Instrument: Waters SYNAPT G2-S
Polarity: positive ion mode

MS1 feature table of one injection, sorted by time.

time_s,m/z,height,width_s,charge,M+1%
1445,948.273,4.7e2,5,-,-
1446,306.304,6.1e2,4,-,-
1446,503.101,4.6e2,10,-,-
1446,1132.302,4.6e2,4,1,95
1448,111.090,6.4e2,12,-,-
1448,332.975,4.4e2,7,-,-
1449,124.085,6.8e2,3,-,-
1449,1059.276,5.0e2,15,-,-
1450,538.151,4.3e2,2,-,-
1450,332.981,5.5e2,1,-,-
1450,332.299,4.6e2,11,-,-
1450,911.240,4.3e2,16,-,-
1451,947.269,5.7e2,8,-,-
1451,286.306,4.4e2,23,-,-
1454,688.184,8.5e2,6,1,40
1454,753.232,4.4e2,8,-,-
1455,985.258,4.9e2,23,-,-
1455,874.250,4.4e2,7,1,44
1456,402.407,6.7e2,6,-,-
1456,1133.295,5.8e2,8,-,-
1456,332.936,5.3e2,15,-,-
1461,356.066,4.2e2,9,-,-
1461,149.024,6.9e2,45,-,-
1463,516.235,7.6e2,21,-,-
1463,332.967,4.2e2,3,-,-
1463,402.402,6.6e2,15,-,-
1464,1132.293,8.7e2,7,-,-
1464,333.054,5.3e2,5,-,-
1464,243.283,4.5e2,12,-,-
1464,327.375,5.8e2,15,-,-
1464,688.190,7.8e2,22,-,-
1464,538.160,5.7e2,4,-,-
1464,280.093,6.8e2,12,-,-
1466,949.270,6.2e2,18,1,53
1470,340.704,5.2e2,12,-,-
1473,837.225,4.6e2,17,-,-
1473,226.103,4.3e2,10,-,-
1474,542.557,5.7e2,7,-,-
1474,182.078,5.2e2,1,-,-
1474,202.178,4.6e2,3,-,-
